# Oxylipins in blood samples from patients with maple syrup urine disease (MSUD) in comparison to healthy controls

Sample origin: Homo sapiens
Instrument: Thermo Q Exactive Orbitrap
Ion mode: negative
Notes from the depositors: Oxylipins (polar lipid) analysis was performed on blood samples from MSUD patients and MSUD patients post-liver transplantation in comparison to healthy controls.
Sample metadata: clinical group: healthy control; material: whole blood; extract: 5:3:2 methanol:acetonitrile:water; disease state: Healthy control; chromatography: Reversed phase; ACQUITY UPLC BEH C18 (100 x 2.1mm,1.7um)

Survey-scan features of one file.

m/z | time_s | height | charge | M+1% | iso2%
167.056 | 25 | 1.5e5 | - | - | -
232.084 | 25 | 1.4e5 | - | - | -
181.072 | 25 | 1.3e5 | - | - | -
158.035 | 25 | 1.1e5 | - | - | -
123.038 | 25 | 1.0e5 | - | - | -
159.030 | 25 | 7.6e4 | - | - | -
128.009 | 25 | 6.5e4 | - | - | -
215.067 | 25 | 5.7e4 | - | - | -
236.878 | 25 | 5.4e4 | - | - | -
154.989 | 25 | 5.3e4 | - | - | -
196.072 | 25 | 1.7e5 | - | - | -
204.088 | 25 | 1.4e5 | - | - | -
198.078 | 25 | 1.3e5 | - | - | -
147.030 | 25 | 1.0e5 | - | - | -
112.003 | 25 | 8.8e4 | - | - | -
242.105 | 25 | 8.4e4 | - | - | -
189.041 | 25 | 7.2e4 | - | - | -
208.973 | 25 | 5.4e4 | - | - | -
156.040 | 25 | 1.2e5 | - | - | -
115.029 | 25 | 8.7e4 | - | - | -
226.083 | 25 | 8.6e4 | - | - | -
117.029 | 25 | 6.8e4 | - | - | -
155.990 | 25 | 6.7e4 | - | - | -
243.100 | 26 | 7.0e4 | - | - | -
155.070 | 26 | 5.4e4 | - | - | -
142.995 | 26 | 5.6e4 | - | - | -
229.083 | 26 | 8.9e4 | - | - | -
118.931 | 26 | 6.3e4 | - | - | -
125.054 | 26 | 5.2e4 | - | - | -
290.126 | 27 | 7.0e4 | - | - | -
106.036 | 27 | 6.9e4 | - | - | -
384.901 | 27 | 6.0e4 | - | - | -
347.003 | 27 | 5.7e4 | - | - | -
163.069 | 27 | 5.4e4 | - | - | -
231.088 | 28 | 1.1e5 | - | - | -
214.083 | 28 | 1.0e5 | - | - | -
258.100 | 28 | 7.0e4 | - | - | -
211.108 | 28 | 6.5e4 | - | - | -
106.043 | 28 | 6.4e4 | - | - | -
176.065 | 28 | 6.3e4 | - | - | -
275.115 | 28 | 6.2e4 | - | - | -
260.115 | 28 | 8.9e4 | - | - | -
124.014 | 28 | 8.7e4 | - | - | -
126.038 | 28 | 7.3e4 | - | - | -
261.136 | 28 | 6.5e4 | - | - | -
231.099 | 28 | 6.5e4 | - | - | -
170.883 | 28 | 6.5e4 | - | - | -
156.085 | 28 | 6.3e4 | - | - | -
226.119 | 28 | 5.9e4 | - | - | -
240.089 | 28 | 5.3e4 | - | - | -
245.104 | 28 | 1.1e5 | - | - | -
259.120 | 28 | 9.0e4 | - | - | -
227.104 | 28 | 8.0e4 | - | - | -
115.050 | 28 | 7.0e4 | - | - | -
329.902 | 28 | 6.2e4 | - | - | -
124.058 | 28 | 6.0e4 | - | - | -
144.922 | 28 | 5.9e4 | - | - | -
172.097 | 28 | 5.7e4 | - | - | -
252.099 | 29 | 7.6e4 | - | - | -
160.961 | 29 | 5.4e4 | - | - | -
152.071 | 29 | 7.4e4 | - | - | -
362.920 | 29 | 6.6e4 | - | - | -
233.104 | 29 | 2.1e5 | - | - | -
244.120 | 29 | 9.1e4 | - | - | -
104.952 | 29 | 6.9e4 | - | - | -
122.060 | 29 | 6.1e4 | - | - | -
216.918 | 29 | 6.0e4 | - | - | -
251.115 | 30 | 1.6e5 | - | - | -
158.071 | 30 | 9.1e4 | - | - | -
183.113 | 30 | 8.7e4 | - | - | -
274.131 | 30 | 8.5e4 | - | - | -
103.013 | 30 | 8.3e4 | - | - | -
234.125 | 30 | 6.7e4 | - | - | -
175.072 | 30 | 5.3e4 | - | - | -
237.099 | 30 | 1.9e5 | - | - | -
157.097 | 30 | 9.1e4 | - | - | -
123.066 | 30 | 7.7e4 | - | - | -
219.125 | 30 | 6.8e4 | - | - | -
256.120 | 30 | 6.7e4 | - | - | -
154.905 | 31 | 1.5e5 | - | - | -
222.933 | 31 | 9.8e4 | - | - | -
114.935 | 31 | 7.2e4 | - | - | -
208.960 | 31 | 1.3e5 | - | - | -
294.954 | 31 | 1.3e5 | - | - | -
275.906 | 31 | 1.2e5 | - | - | -
156.998 | 31 | 4.2e5 | - | - | -
217.020 | 31 | 2.2e5 | - | - | -
208.952 | 31 | 1.3e5 | - | - | -
408.934 | 31 | 1.2e5 | - | - | -
312.934 | 31 | 1.0e5 | - | - | -
136.939 | 32 | 4.7e5 | - | - | -
332.927 | 32 | 3.7e5 | - | - | -
220.971 | 32 | 1.6e5 | - | - | -
142.982 | 32 | 1.3e5 | - | - | -
421.888 | 32 | 1.3e5 | - | - | -
346.904 | 32 | 9.5e4 | - | - | -
364.901 | 32 | 9.0e4 | - | - | -
307.907 | 32 | 4.8e5 | - | - | -
322.942 | 32 | 3.2e5 | - | - | -
270.980 | 32 | 2.9e5 | - | - | -
166.932 | 32 | 2.2e5 | - | - | -
322.933 | 32 | 1.6e5 | - | - | -
210.949 | 32 | 1.5e5 | - | - | -
376.909 | 32 | 1.5e5 | - | - | -
384.961 | 32 | 1.2e5 | - | - | -
201.984 | 32 | 1.2e5 | - | - | -
230.909 | 32 | 1.2e5 | - | - | -
377.912 | 32 | 1.2e5 | - | - | -
252.901 | 32 | 1.1e5 | - | - | -
350.929 | 32 | 1.0e5 | - | - | -
450.894 | 32 | 1.0e5 | - | - | -
616.900 | 32 | 1.0e5 | - | - | -
254.899 | 32 | 9.7e4 | - | - | -
309.904 | 32 | 9.2e4 | - | - | -
287.970 | 32 | 9.1e4 | - | - | -
203.004 | 32 | 3.2e5 | - | - | -
306.910 | 32 | 3.2e5 | - | - | -
210.940 | 32 | 3.0e5 | - | - | -
474.923 | 32 | 2.7e5 | - | - | -
165.935 | 32 | 2.5e5 | - | - | -
206.955 | 32 | 2.4e5 | - | - | -
155.978 | 32 | 2.1e5 | - | - | -
171.014 | 32 | 2.0e5 | - | - | -
278.925 | 32 | 1.4e5 | - | - | -
426.919 | 32 | 1.2e5 | - | - | -
173.030 | 32 | 1.0e5 | - | - | -
294.902 | 32 | 9.8e4 | - | - | -
132.987 | 32 | 8.5e4 | - | - | -
300.973 | 32 | 8.2e4 | - | - | -
280.913 | 33 | 3.0e5 | - | - | -
332.963 | 33 | 2.1e5 | - | - | -
336.913 | 33 | 2.0e5 | - | - | -
360.941 | 33 | 1.6e5 | - | - | -
437.865 | 33 | 1.6e5 | - | - | -
392.897 | 33 | 1.6e5 | - | - | -
401.950 | 33 | 1.4e5 | - | - | -
346.979 | 33 | 1.2e5 | - | - | -
256.964 | 33 | 1.1e5 | - | - | -
552.845 | 33 | 9.7e4 | - | - | -
348.940 | 33 | 8.7e4 | - | - | -
423.886 | 33 | 7.6e4 | - | - | -
472.925 | 33 | 4.5e5 | - | - | -
502.918 | 33 | 4.3e5 | 1 | 43 | 25
408.874 | 33 | 3.1e5 | 1 | 34 | -
310.871 | 33 | 2.2e5 | - | - | -
316.985 | 33 | 1.8e5 | - | - | -
776.813 | 33 | 1.6e5 | 1 | 60 | -
400.902 | 33 | 1.5e5 | - | - | -
189.007 | 33 | 1.4e5 | - | - | -
514.918 | 33 | 1.3e5 | - | - | -
436.867 | 33 | 1.3e5 | - | - | -
636.834 | 33 | 1.1e5 | - | - | -
232.998 | 33 | 2.8e5 | - | - | -
406.910 | 33 | 2.6e5 | - | - | -
417.928 | 33 | 2.3e5 | 1 | 37 | -
632.877 | 33 | 2.3e5 | - | - | -
538.831 | 33 | 2.1e5 | - | - | -
603.884 | 33 | 2.1e5 | - | - | -
390.934 | 33 | 1.8e5 | - | - | -
760.836 | 33 | 1.8e5 | 1 | 68 | 86
286.957 | 33 | 1.7e5 | - | - | -
634.837 | 33 | 1.4e5 | - | - | -
438.863 | 33 | 1.3e5 | - | - | -
523.853 | 33 | 1.2e5 | - | - | -
614.900 | 33 | 1.2e5 | - | - | -
446.943 | 33 | 1.1e5 | - | - | -
269.960 | 33 | 1.1e5 | - | - | -
331.001 | 33 | 1.0e5 | - | - | -
433.906 | 33 | 1.0e5 | - | - | -
745.861 | 33 | 9.6e4 | - | - | -
338.910 | 33 | 9.3e4 | - | - | -
228.089 | 33 | 8.9e4 | - | - | -
302.953 | 33 | 7.7e4 | - | - | -
501.921 | 34 | 4.0e5 | - | - | -
618.861 | 34 | 3.8e5 | 1 | 53 | 55
504.881 | 34 | 3.7e5 | 1 | 38 | 50
358.945 | 34 | 3.5e5 | 1 | 40 | -
320.936 | 34 | 2.8e5 | 1 | 35 | -
646.855 | 34 | 2.8e5 | 1 | 56 | 51
473.926 | 34 | 2.7e5 | - | - | -
308.907 | 34 | 2.6e5 | - | - | -
630.878 | 34 | 2.5e5 | - | - | -
392.888 | 34 | 2.5e5 | - | - | -
602.883 | 34 | 2.2e5 | - | - | -
422.887 | 34 | 2.2e5 | - | - | -
604.882 | 34 | 2.0e5 | 1 | 50 | -
522.854 | 34 | 2.0e5 | - | - | -
662.833 | 34 | 1.9e5 | - | - | -
303.947 | 34 | 1.9e5 | - | - | -
631.879 | 34 | 1.7e5 | - | - | -
520.892 | 34 | 1.6e5 | - | - | -
284.995 | 34 | 1.4e5 | - | - | -
536.868 | 34 | 1.3e5 | - | - | -
744.859 | 34 | 1.1e5 | - | - | -
150.953 | 34 | 9.7e4 | - | - | -
276.954 | 34 | 4.7e5 | - | - | -
292.930 | 34 | 4.2e5 | - | - | -
260.942 | 34 | 2.9e5 | - | - | -
374.922 | 34 | 1.6e5 | - | - | -
475.924 | 34 | 1.5e5 | - | - | -
236.932 | 34 | 1.2e5 | - | - | -
216.969 | 34 | 1.1e5 | - | - | -
311.970 | 34 | 8.6e4 | - | - | -
178.948 | 34 | 4.7e5 | - | - | -
426.932 | 34 | 3.2e5 | - | - | -
600.862 | 34 | 3.1e5 | 1 | 34 | -
373.059 | 34 | 3.0e5 | - | - | -
234.935 | 34 | 2.7e5 | - | - | -
556.892 | 34 | 2.6e5 | - | - | -
102.987 | 34 | 2.5e5 | - | - | -
616.840 | 34 | 2.4e5 | - | - | -
584.885 | 34 | 2.3e5 | - | - | -
572.870 | 34 | 1.9e5 | - | - | -
266.925 | 34 | 1.8e5 | - | - | -
427.933 | 34 | 1.7e5 | - | - | -
714.843 | 34 | 1.5e5 | - | - | -
586.884 | 34 | 1.4e5 | - | - | -
139.983 | 34 | 1.3e5 | - | - | -
334.952 | 34 | 1.2e5 | - | - | -
540.914 | 34 | 1.1e5 | - | - | -
188.988 | 34 | 9.3e4 | - | - | -
232.922 | 35 | 4.3e5 | - | - | -
454.927 | 35 | 2.8e5 | - | - | -
222.037 | 35 | 2.4e5 | - | - | -
442.910 | 35 | 1.7e5 | - | - | -
622.854 | 35 | 4.7e5 | - | - | -
327.066 | 35 | 2.4e5 | - | - | -
213.085 | 35 | 4.8e5 | - | - | -
258.918 | 35 | 3.6e5 | - | - | -
199.069 | 35 | 3.3e5 | - | - | -
222.049 | 35 | 2.8e5 | - | - | -
186.929 | 35 | 2.1e5 | - | - | -
370.884 | 36 | 2.7e5 | - | - | -
286.922 | 36 | 1.8e5 | - | - | -
322.894 | 36 | 4.5e5 | - | - | -
120.954 | 36 | 4.2e5 | - | - | -
166.923 | 36 | 4.2e5 | - | - | -
218.934 | 36 | 3.8e5 | - | - | -
164.956 | 36 | 3.6e5 | - | - | -
284.925 | 36 | 3.5e5 | - | - | -
256.903 | 36 | 2.5e5 | - | - | -
300.899 | 36 | 2.4e5 | - | - | -
122.951 | 36 | 2.1e5 | - | - | -
270.880 | 36 | 4.4e5 | - | - | -
312.865 | 36 | 3.8e5 | - | - | -
344.813 | 36 | 3.7e5 | - | - | -
314.862 | 36 | 3.3e5 | - | - | -
354.841 | 36 | 2.5e5 | - | - | -
412.800 | 36 | 2.4e5 | - | - | -
396.826 | 36 | 2.2e5 | - | - | -
293.049 | 36 | 2.2e5 | - | - | -
172.940 | 36 | 1.9e5 | - | - | -
272.877 | 36 | 1.7e5 | - | - | -
232.911 | 36 | 1.5e5 | - | - | -
212.059 | 36 | 1.4e5 | - | - | -
330.836 | 37 | 4.2e5 | - | - | -
186.918 | 37 | 3.4e5 | - | - | -
404.768 | 37 | 2.5e5 | - | - | -
172.027 | 37 | 2.2e5 | - | - | -
462.727 | 37 | 2.2e5 | - | - | -
246.874 | 37 | 4.4e5 | - | - | -
132.885 | 37 | 1.9e5 | - | - | -
308.979 | 37 | 4.2e5 | - | - | -
157.051 | 37 | 4.0e5 | - | - | -
228.903 | 37 | 3.4e5 | - | - | -
434.904 | 37 | 2.9e5 | - | - | -
230.900 | 37 | 2.6e5 | - | - | -
176.935 | 37 | 2.3e5 | - | - | -
742.069 | 37 | 2.1e5 | - | - | -
386.797 | 37 | 2.0e5 | - | - | -
476.703 | 37 | 1.9e5 | - | - | -
246.942 | 37 | 1.8e5 | - | - | -
370.896 | 38 | 3.9e5 | - | - | -
338.067 | 38 | 2.9e5 | - | - | -
276.825 | 38 | 2.8e5 | - | - | -
408.852 | 38 | 2.7e5 | - | - | -
693.065 | 38 | 2.3e5 | - | - | -
606.075 | 38 | 2.0e5 | - | - | -
456.782 | 38 | 1.9e5 | - | - | -
261.073 | 38 | 4.5e5 | - | - | -
164.947 | 38 | 4.4e5 | - | - | -
382.849 | 38 | 3.7e5 | - | - | -
110.925 | 38 | 3.6e5 | - | - | -
414.797 | 38 | 3.3e5 | - | - | -
275.018 | 38 | 3.3e5 | - | - | -
371.024 | 38 | 3.3e5 | - | - | -
687.055 | 38 | 3.2e5 | - | - | -
386.870 | 38 | 3.2e5 | - | - | -
154.918 | 38 | 3.1e5 | - | - | -
655.110 | 38 | 3.1e5 | - | - | -
476.905 | 38 | 3.0e5 | - | - | -
538.840 | 38 | 3.0e5 | - | - | -
527.971 | 38 | 2.8e5 | - | - | -
709.038 | 38 | 2.8e5 | - | - | -
392.878 | 38 | 2.6e5 | - | - | -
578.827 | 38 | 2.6e5 | - | - | -
142.914 | 38 | 2.6e5 | - | - | -
472.756 | 38 | 2.6e5 | - | - | -
392.950 | 38 | 2.3e5 | - | - | -
260.862 | 38 | 2.2e5 | - | - | -
665.096 | 38 | 2.2e5 | - | - | -
402.771 | 38 | 2.2e5 | - | - | -
376.976 | 38 | 2.1e5 | - | - | -
474.753 | 38 | 1.9e5 | - | - | -
187.072 | 38 | 1.7e5 | - | - | -
482.784 | 38 | 1.7e5 | - | - | -
306.830 | 38 | 1.7e5 | - | - | -
466.939 | 38 | 4.4e5 | - | - | -
308.916 | 38 | 4.2e5 | - | - | -
643.113 | 38 | 3.9e5 | - | - | -
522.866 | 38 | 3.9e5 | - | - | -
201.038 | 38 | 3.8e5 | - | - | -
209.066 | 38 | 3.7e5 | - | - | -
390.954 | 38 | 3.4e5 | - | - | -
448.005 | 38 | 3.2e5 | - | - | -
464.907 | 38 | 3.0e5 | - | - | -
260.872 | 38 | 3.0e5 | - | - | -
346.810 | 38 | 2.8e5 | - | - | -
463.979 | 38 | 2.7e5 | - | - | -
172.829 | 38 | 2.7e5 | - | - | -
172.985 | 38 | 2.7e5 | - | - | -
180.921 | 38 | 2.6e5 | - | - | -
190.038 | 38 | 2.6e5 | - | - | -
387.115 | 38 | 2.3e5 | - | - | -
681.069 | 38 | 2.2e5 | - | - | -
276.836 | 38 | 2.1e5 | - | - | -
488.730 | 38 | 1.8e5 | - | - | -
404.952 | 38 | 4.6e5 | - | - | -
393.006 | 38 | 4.4e5 | - | - | -
504.895 | 38 | 4.3e5 | - | - | -
460.931 | 38 | 4.3e5 | - | - | -
449.000 | 38 | 4.2e5 | - | - | -
261.038 | 38 | 4.1e5 | - | - | -
448.934 | 38 | 3.9e5 | - | - | -
374.979 | 38 | 3.8e5 | - | - | -
131.035 | 38 | 3.7e5 | - | - | -
514.861 | 38 | 3.7e5 | - | - | -
540.872 | 38 | 3.6e5 | - | - | -
168.835 | 38 | 3.5e5 | - | - | -
536.842 | 38 | 3.2e5 | - | - | -
392.743 | 38 | 2.6e5 | - | - | -
214.048 | 38 | 2.5e5 | - | - | -
212.020 | 38 | 2.5e5 | - | - | -
516.859 | 38 | 2.4e5 | - | - | -
594.801 | 38 | 2.3e5 | - | - | -
400.820 | 38 | 2.2e5 | - | - | -
433.026 | 38 | 2.2e5 | - | - | -
188.986 | 38 | 1.9e5 | - | - | -
352.755 | 38 | 1.9e5 | - | - | -
180.930 | 39 | 4.1e5 | - | - | -
442.926 | 39 | 4.1e5 | - | - | -
556.846 | 39 | 4.0e5 | - | - | -
462.928 | 39 | 3.7e5 | - | - | -
322.804 | 39 | 3.5e5 | - | - | -
580.824 | 39 | 3.4e5 | - | - | -
338.778 | 39 | 2.8e5 | - | - | -
252.830 | 39 | 2.5e5 | - | - | -
410.713 | 39 | 2.4e5 | - | - | -
268.813 | 39 | 2.3e5 | - | - | -
284.099 | 39 | 2.2e5 | - | - | -
170.892 | 39 | 2.2e5 | - | - | -
401.954 | 39 | 2.1e5 | - | - | -
464.973 | 39 | 2.1e5 | - | - | -
278.823 | 39 | 2.0e5 | - | - | -
334.804 | 39 | 1.9e5 | - | - | -
420.973 | 39 | 4.7e5 | - | - | -
574.817 | 39 | 3.7e5 | - | - | -
506.891 | 39 | 3.4e5 | - | - | -
478.902 | 39 | 3.2e5 | - | - | -
213.049 | 39 | 2.9e5 | - | - | -
252.840 | 39 | 2.8e5 | - | - | -
426.980 | 39 | 2.7e5 | - | - | -
454.695 | 39 | 2.4e5 | - | - | -
253.023 | 39 | 2.2e5 | - | - | -
376.769 | 39 | 2.1e5 | - | - | -
616.803 | 39 | 2.1e5 | - | - | -
564.850 | 39 | 2.0e5 | - | - | -
502.882 | 39 | 2.0e5 | - | - | -
558.844 | 39 | 4.5e5 | - | - | -
654.758 | 39 | 3.7e5 | - | - | -
444.954 | 39 | 3.0e5 | - | - | -
458.929 | 39 | 3.0e5 | - | - | -
250.833 | 39 | 3.0e5 | - | - | -
542.870 | 39 | 2.7e5 | - | - | -
670.732 | 39 | 2.5e5 | - | - | -
396.737 | 39 | 2.5e5 | - | - | -
632.776 | 39 | 2.4e5 | - | - | -
516.887 | 39 | 2.2e5 | - | - | -
266.796 | 40 | 4.5e5 | - | - | -
250.843 | 40 | 4.3e5 | - | - | -
176.009 | 40 | 4.2e5 | - | - | -
161.993 | 40 | 4.0e5 | - | - | -
452.698 | 40 | 3.1e5 | - | - | -
226.949 | 40 | 2.9e5 | - | - | -
238.842 | 40 | 2.9e5 | - | - | -
572.820 | 40 | 2.8e5 | - | - | -
192.863 | 40 | 2.6e5 | - | - | -
470.669 | 40 | 2.4e5 | - | - | -
237.049 | 40 | 2.4e5 | - | - | -
544.602 | 40 | 2.3e5 | - | - | -
